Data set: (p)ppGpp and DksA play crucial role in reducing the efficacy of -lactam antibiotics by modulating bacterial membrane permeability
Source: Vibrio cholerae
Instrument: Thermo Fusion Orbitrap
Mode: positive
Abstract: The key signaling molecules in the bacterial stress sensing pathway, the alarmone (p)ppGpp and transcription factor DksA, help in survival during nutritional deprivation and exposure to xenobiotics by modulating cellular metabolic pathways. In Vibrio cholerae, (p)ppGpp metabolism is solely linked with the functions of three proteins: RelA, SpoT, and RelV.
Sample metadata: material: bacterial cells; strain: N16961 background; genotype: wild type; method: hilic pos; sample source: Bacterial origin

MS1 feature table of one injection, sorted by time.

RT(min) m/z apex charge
6.58 400.941 7.4e3 -
6.58 544.674 7.3e3 -
6.58 558.650 7.3e3 -
6.58 139.123 6.6e3 -
6.58 438.897 6.2e3 -
6.58 286.238 5.7e3 -
6.60 286.784 5.2e4 -
6.60 406.743 3.0e4 -
6.60 416.915 1.7e4 -
6.60 324.758 1.7e4 -
6.60 352.814 1.2e4 -
6.60 496.650 1.1e4 -
6.60 434.650 1.1e4 -
6.60 348.738 9.1e3 -
6.60 222.112 8.7e3 -
6.60 438.644 7.5e3 -
6.60 370.767 7.5e3 -
6.60 116.082 6.9e3 -
6.60 460.691 6.6e3 -
6.60 191.104 5.8e3 -
6.63 164.128 3.1e4 -
6.63 272.808 1.9e4 -
6.63 389.239 1.3e4 -
6.63 275.848 1.2e4 -
6.63 482.673 1.2e4 -
6.63 282.222 1.0e4 -
6.63 398.691 8.9e3 -
6.63 556.606 8.5e3 -
6.63 444.699 8.0e3 -
6.63 334.809 7.9e3 -
6.63 464.702 7.7e3 -
6.63 114.066 7.0e3 -
6.63 266.106 6.0e3 -
6.63 396.694 5.9e3 -
6.66 306.787 2.3e4 -
6.66 108.056 1.5e4 -
6.66 498.647 1.0e4 -
6.66 260.053 9.8e3 -
6.66 136.076 7.9e3 -
6.66 458.694 7.3e3 -
6.66 238.165 7.2e3 -
6.66 503.949 6.6e3 -
6.66 518.632 6.4e3 -
6.66 446.697 6.1e3 -
6.69 679.065 3.6e4 -
6.69 325.113 3.4e4 -
6.69 332.811 3.2e4 -
6.69 346.740 2.4e4 -
6.69 178.035 1.7e4 -
6.69 690.997 1.2e4 -
6.69 330.766 1.2e4 -
6.69 241.031 1.1e4 -
6.69 309.247 8.3e3 -
6.69 326.756 7.8e3 -
6.69 164.136 7.1e3 -
6.69 101.096 6.9e3 -
6.69 144.138 6.2e3 -
6.69 101.071 6.1e3 -
6.69 170.129 6.1e3 -
6.72 111.055 6.5e4 -
6.72 527.158 4.5e4 -
6.72 487.166 4.0e4 -
6.72 270.810 3.8e4 -
6.72 617.065 3.4e4 -
6.72 505.176 2.7e4 -
6.72 362.714 2.6e4 -
6.72 308.784 1.7e4 -
6.72 131.206 1.7e4 -
6.72 297.240 1.6e4 -
6.72 221.138 1.0e4 -
6.72 508.003 9.8e3 -
6.72 125.071 8.5e3 -
6.72 127.087 7.7e3 -
6.72 320.288 7.4e3 -
6.72 114.106 7.3e3 -
6.72 259.874 7.0e3 -
6.72 313.803 6.0e3 -
6.72 146.092 6.0e3 -
6.72 428.725 5.8e3 -
6.75 169.074 7.8e4 -
6.75 296.306 4.2e4 -
6.75 344.743 2.9e4 -
6.75 153.100 2.8e4 -
6.75 234.834 2.5e4 -
6.75 328.769 1.7e4 -
6.75 630.168 1.6e4 -
6.75 186.828 1.6e4 -
6.75 115.088 1.2e4 -
6.75 226.180 9.8e3 -
6.75 75.055 9.6e3 -
6.75 235.190 9.0e3 -
6.75 392.767 8.2e3 -
6.75 99.055 7.1e3 -
6.75 111.092 6.7e3 -
6.75 290.813 6.5e3 -
6.75 522.627 6.2e3 -
6.75 122.097 5.5e3 -
6.75 185.117 5.5e3 -
6.78 180.904 3.4e4 -
6.78 464.143 3.0e4 -
